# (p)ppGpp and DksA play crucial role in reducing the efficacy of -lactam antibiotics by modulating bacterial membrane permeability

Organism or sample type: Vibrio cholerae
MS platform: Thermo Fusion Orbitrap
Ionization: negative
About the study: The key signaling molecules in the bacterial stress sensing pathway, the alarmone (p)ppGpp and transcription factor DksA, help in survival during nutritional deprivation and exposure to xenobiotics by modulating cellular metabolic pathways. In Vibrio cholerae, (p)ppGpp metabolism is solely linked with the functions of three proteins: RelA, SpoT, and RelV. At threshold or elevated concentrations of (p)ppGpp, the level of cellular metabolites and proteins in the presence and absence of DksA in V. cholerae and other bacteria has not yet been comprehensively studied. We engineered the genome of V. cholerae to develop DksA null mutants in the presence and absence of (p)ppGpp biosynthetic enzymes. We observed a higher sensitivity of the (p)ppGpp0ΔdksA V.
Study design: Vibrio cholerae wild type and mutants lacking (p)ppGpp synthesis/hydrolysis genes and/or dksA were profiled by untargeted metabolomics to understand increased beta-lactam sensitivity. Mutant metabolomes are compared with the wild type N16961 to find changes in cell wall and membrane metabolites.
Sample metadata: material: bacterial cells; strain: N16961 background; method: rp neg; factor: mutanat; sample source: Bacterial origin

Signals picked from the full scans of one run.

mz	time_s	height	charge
223.9181	76	2.0e4	-
188.9492	76	2.0e4	-
445.9817	76	1.9e4	-
90.9927	76	1.5e4	-
232.9320	76	1.3e4	-
224.9993	76	1.2e4	-
176.9982	76	9.3e3	-
406.0117	76	7.7e3	-
334.8802	76	5.4e3	-
130.0508	77	1.1e4	-
189.0404	77	6.5e3	-
369.0219	77	6.4e3	-
209.9354	77	6.3e3	-
146.9340	77	4.7e3	-
191.9315	77	4.5e3	-
137.0355	79	2.5e4	-
234.0620	79	2.2e4	-
554.8335	79	5.5e3	-
242.0284	79	4.8e3	-
104.9281	79	3.5e3	-
308.0989	81	1.9e4	-
216.8771	81	1.7e4	-
118.9267	81	1.7e4	-
325.0891	81	1.6e4	-
143.9353	81	1.2e4	-
90.9953	81	8.8e3	-
320.8644	81	8.6e3	-
184.9160	81	8.6e3	-
328.0588	81	7.2e3	-
205.0652	81	6.5e3	-
327.8594	81	4.1e3	-
134.8647	83	2.4e4	-
342.8776	83	2.2e4	-
282.8665	83	2.1e4	-
292.8953	83	1.9e4	-
344.8747	83	1.5e4	-
363.0351	83	1.4e4	-
198.9364	83	1.4e4	-
91.0138	83	1.3e4	-
267.9552	83	1.1e4	-
269.9556	83	1.1e4	-
136.8629	83	1.1e4	-
195.9680	83	1.1e4	-
185.8656	83	6.7e3	-
166.0508	83	6.6e3	-
240.0490	83	6.6e3	-
506.9733	83	6.5e3	-
452.0206	83	5.6e3	-
221.9501	83	5.2e3	-
85.0293	83	4.9e3	-
143.8650	83	4.8e3	-
169.8336	83	4.5e3	-
145.9235	83	4.3e3	-
700.0778	83	4.2e3	-
162.9334	83	4.1e3	-
309.8703	83	3.7e3	-
248.0777	83	3.7e3	-
244.9856	83	3.3e3	-
312.9529	85	3.0e4	-
284.8635	85	2.1e4	-
148.9187	85	2.1e4	-
215.0173	85	1.5e4	-
284.9580	85	1.4e4	-
294.8923	85	9.1e3	-
218.0671	85	8.5e3	-
224.9089	85	8.5e3	-
246.8645	85	6.8e3	-
159.8786	85	5.7e3	-
511.7924	85	5.2e3	-
213.8831	85	4.2e3	-
181.9471	85	4.0e3	-
161.8756	85	3.8e3	-
118.0508	86	1.3e4	-
236.9994	86	8.6e3	-
430.0384	86	7.0e3	-
214.8925	86	6.2e3	-
219.9312	86	5.3e3	-
186.9295	86	5.2e3	-
291.8652	86	5.0e3	-
320.8865	86	4.3e3	-
168.8870	86	4.2e3	-
155.0349	86	3.4e3	-
226.9093	88	2.1e4	-
420.8413	88	1.5e4	-
261.8511	88	1.4e4	-
163.9286	88	6.7e3	-
196.9437	88	6.1e3	-
343.8937	88	4.4e3	-
186.9339	88	4.2e3	-
366.8699	88	3.0e3	-
241.8991	90	2.0e4	-
245.9470	90	2.0e4	-
203.1037	90	1.4e4	-
156.0301	90	1.4e4	-
182.9193	90	1.0e4	-
228.9047	90	8.6e3	-
287.9415	90	8.4e3	-
261.1651	90	6.1e3	-
350.8584	90	5.1e3	-
156.8947	90	4.7e3	-
357.9243	92	2.6e4	-
209.9190	92	1.5e4	-
250.1329	92	1.2e4	-
279.9080	92	1.1e4	-
297.9795	92	7.3e3	-
274.9724	92	6.9e3	-
232.9885	92	6.3e3	-
159.8867	92	4.8e3	-
217.8501	92	4.6e3	-
361.8724	92	4.3e3	-
126.8808	92	3.9e3	-
191.9304	92	3.9e3	-
181.9175	92	3.8e3	-
280.9893	93	2.5e4	-
213.0017	93	1.8e4	-
277.1519	93	1.4e4	-
199.9414	93	1.1e4	-
123.9463	93	1.0e4	-
171.0298	93	9.4e3	-
145.9416	93	8.0e3	-
292.9451	93	6.0e3	-
405.0289	93	5.8e3	-
369.8440	93	5.3e3	-
281.9051	93	5.3e3	-
226.8241	93	4.1e3	-
267.9289	93	4.0e3	-
304.8694	93	3.5e3	-
216.8804	95	2.4e4	-
144.9233	95	2.3e4	-
275.9975	95	1.3e4	-
149.0454	95	1.3e4	-
248.9785	95	1.2e4	-
218.8758	95	8.9e3	-
223.9629	95	7.5e3	-
290.9451	95	7.3e3	-
312.9269	95	6.5e3	-
374.9144	95	6.4e3	-
259.0406	95	6.3e3	-
306.9270	95	6.2e3	-
435.9584	95	5.4e3	-
270.9605	95	5.1e3	-
195.8552	95	4.4e3	-
261.8133	95	4.3e3	-
391.8879	95	4.3e3	-
150.9162	95	3.4e3	-
199.0976	95	2.9e3	-
221.0667	97	3.2e4	-
161.0454	97	3.0e4	-
258.9162	97	1.7e4	-
257.0435	97	1.7e4	-
309.8564	97	1.4e4	-
232.8587	97	1.2e4	-
90.9954	97	1.1e4	-
284.0626	97	1.1e4	-
136.8629	97	1.1e4	-
169.0117	97	8.3e3	-
319.9837	97	8.0e3	-
247.8927	97	7.5e3	-
170.8332	97	6.7e3	-
229.9373	97	6.3e3	-
194.8556	97	5.3e3	-
334.8804	97	4.4e3	-
152.9253	97	4.3e3	-
173.1183	97	3.5e3	-
243.0624	99	3.0e4	-
267.8481	99	2.8e4	-
228.9603	99	1.9e4	-
236.9266	99	1.2e4	-
173.9261	99	1.2e4	-
208.9346	99	1.1e4	-
102.9334	99	8.1e3	-
162.8933	99	6.9e3	-
324.8810	99	6.5e3	-
160.8926	99	4.8e3	-
278.8533	99	4.6e3	-
273.1207	99	4.3e3	-
427.0259	99	4.3e3	-
403.8787	99	4.2e3	-
205.9359	100	1.8e4	-
90.9932	100	1.1e4	-
262.9119	100	7.9e3	-
286.9084	100	5.4e3	-
213.8732	100	5.3e3	-
197.8522	100	4.6e3	-
263.8557	100	4.3e3	-
196.9219	100	4.2e3	-
165.8943	100	4.2e3	-
250.9211	100	4.2e3	-
327.8773	100	4.1e3	-
247.8849	100	4.0e3	-
357.8730	100	3.7e3	-
141.0192	100	3.5e3	-
322.8870	100	3.5e3	-
161.8939	100	3.0e3	-
173.0090	102	2.0e4	-
242.8876	102	1.5e4	-
187.8735	102	1.4e4	-
213.0130	102	1.3e4	-
356.8308	102	1.2e4	-
272.9591	102	1.2e4	-
237.9304	102	1.2e4	-
257.9549	102	3.8e3	-
266.8507	102	3.7e3	-
410.8127	102	3.4e3	-
587.0301	102	2.7e3	-
196.0227	104	3.1e4	-
163.9413	104	2.1e4	-
136.0281	104	1.7e4	-
220.0089	104	1.5e4	-
347.9413	104	1.4e4	-
279.9538	104	1.3e4	-
287.9965	104	1.1e4	-
424.8182	104	1.1e4	-
325.9594	104	9.0e3	-
181.0367	104	8.2e3	-
144.9432	104	7.1e3	-
260.9775	104	6.4e3	-
283.9134	104	5.3e3	-
192.9588	104	5.0e3	-
324.9428	104	4.3e3	-
595.6637	104	3.6e3	-
162.9334	104	3.2e3	-
257.9137	106	3.2e4	-
229.8743	106	3.1e4	-
271.0063	106	2.7e4	-
275.8799	106	2.4e4	-
129.9362	106	1.3e4	-
92.0252	106	1.1e4	-
192.9898	106	9.9e3	-
185.9939	106	8.4e3	-
288.8770	106	6.8e3	-
247.0461	106	4.3e3	-
115.0147	106	4.2e3	-
158.0458	106	3.6e3	-
264.0103	106	3.2e3	-
243.0988	108	3.0e4	1
335.8911	108	2.3e4	-
231.8713	108	1.2e4	-
277.8769	108	1.1e4	-
101.9408	108	1.1e4	-
163.8973	108	1.0e4	-
372.0704	108	9.3e3	-
288.1203	108	9.0e3	-
240.9027	108	7.9e3	-
244.8845	108	5.9e3	-
421.8837	108	5.3e3	-
231.9436	108	4.8e3	-
269.9066	108	4.8e3	-
179.9362	109	2.6e4	-
377.8440	109	6.7e3	-
488.8288	109	6.5e3	-
231.0987	109	6.2e3	-
238.9317	109	5.6e3	-
297.9007	109	5.6e3	-
190.8883	109	5.4e3	-
153.8998	109	5.0e3	-
178.9489	109	4.8e3	-
246.9654	109	3.8e3	-
392.8463	109	3.2e3	-
411.8813	109	3.1e3	-
385.8677	109	3.0e3	-
324.8464	109	2.9e3	-
160.0614	111	2.8e4	-
91.0138	111	1.5e4	-
134.8660	111	1.4e4	-
136.8629	111	8.9e3	-
126.0671	111	6.2e3	-
274.8590	111	3.6e3	-
275.8453	113	2.1e4	-
172.9622	113	2.1e4	-
161.0090	113	2.0e4	-
250.9787	113	1.9e4	-
327.9138	113	1.7e4	-
335.8566	113	1.4e4	-
296.9148	113	1.4e4	-
133.0505	113	1.3e4	-
355.9142	113	1.0e4	-
337.8538	113	8.5e3	-
214.9286	113	8.5e3	-
276.9784	113	7.4e3	-
262.9346	113	7.2e3	-
342.8250	113	5.6e3	-
260.9341	113	5.5e3	-
174.8871	113	4.1e3	-
329.8386	113	4.0e3	-
327.9208	113	4.0e3	-
94.9948	113	3.7e3	-
365.8493	113	3.1e3	-
277.9368	115	2.1e4	-
277.8424	115	1.9e4	-
252.9968	115	1.6e4	-
159.0298	115	1.2e4	-
248.9834	115	1.1e4	-
285.8742	115	1.0e4	-
231.0147	115	9.6e3	-
244.9617	115	8.2e3	-
186.8976	115	7.0e3	-
326.9609	115	6.9e3	-
395.9013	115	6.6e3	-
287.8713	115	6.5e3	-
322.9218	115	5.8e3	-
298.9103	115	5.6e3	-
377.8964	115	4.7e3	-
149.0243	115	4.1e3	-
195.8552	115	3.8e3	-
275.9063	116	9.6e3	-
301.9375	116	6.7e3	-
91.2347	116	5.7e3	-
291.8837	116	4.8e3	-
367.9066	116	4.7e3	-
169.0869	116	3.0e3	-
244.9856	116	2.9e3	-
224.9214	118	2.2e4	1
307.8562	118	1.7e4	-
197.8898	118	1.4e4	-
164.9474	118	1.2e4	-
136.8629	118	8.2e3	-
197.9632	118	7.5e3	-
106.9435	118	4.5e3	-
183.9131	118	4.0e3	-
188.8614	118	2.9e3	-
287.9056	118	2.8e3	-
236.9296	120	2.5e4	-
353.8961	120	1.6e4	-
310.9312	120	1.2e4	-
137.0355	120	1.0e4	-
326.9036	120	1.0e4	-
215.1038	120	8.1e3	-
237.9078	120	6.8e3	-
307.8960	120	5.1e3	-
199.8869	120	4.8e3	-
159.8867	120	4.7e3	-
212.8847	120	3.5e3	-
555.1269	120	3.0e3	-
248.9606	122	2.3e4	-
203.9366	122	1.1e4	-
323.9004	122	1.0e4	-
211.9145	122	7.2e3	-
259.9338	122	6.9e3	-
394.8910	122	6.2e3	-
92.9278	122	5.7e3	-
384.9356	122	5.2e3	-
333.9383	122	4.8e3	-
330.8993	122	4.4e3	-
173.0067	122	4.4e3	-
191.9311	122	4.2e3	-
617.2255	122	3.3e3	-
189.8614	122	3.2e3	-
263.9555	122	3.1e3	-
371.9011	123	2.4e4	-
267.9994	123	2.0e4	-
314.0050	123	1.5e4	-
90.9946	123	8.3e3	-
398.0485	123	7.8e3	-
325.9013	123	7.6e3	-
443.8656	123	6.9e3	-
309.0131	123	5.9e3	-
343.8673	123	4.4e3	-
157.8628	123	3.8e3	-
292.8702	123	3.5e3	-
209.9491	125	1.1e4	-
146.9613	125	1.1e4	-
265.9508	125	6.7e3	-
375.8437	125	6.0e3	-
269.9066	125	4.8e3	-
511.7925	125	4.2e3	-
275.0887	125	4.1e3	-
171.8320	125	2.8e3	-
88.9879	127	1.1e4	-
201.8020	127	7.9e3	-
90.7737	127	3.2e3	-
298.9305	129	1.5e4	-
282.8413	129	1.0e4	-
379.9117	129	8.8e3	-
253.9102	129	8.7e3	-
117.3567	129	8.7e3	-
286.9321	129	7.0e3	-
91.2348	129	6.9e3	-
116.6830	129	6.5e3	-
270.9003	129	5.7e3	-
100.0038	129	5.5e3	-
261.8134	129	5.3e3	-
252.9818	129	4.9e3	-
247.0460	129	3.9e3	-
140.0351	129	3.7e3	-
155.0097	129	3.1e3	-
232.9885	131	3.2e4	-
204.9935	131	2.8e4	-
259.0042	131	2.7e4	-
251.9130	131	2.7e4	-
329.9294	131	2.6e4	-
278.9321	131	2.5e4	-
355.9451	131	2.4e4	-
257.9475	131	2.4e4	-
218.9446	131	2.2e4	-
300.9919	131	2.2e4	-
223.9789	131	2.1e4	-
274.9764	131	1.9e4	-
301.8955	131	1.9e4	-
206.9153	131	1.7e4	-
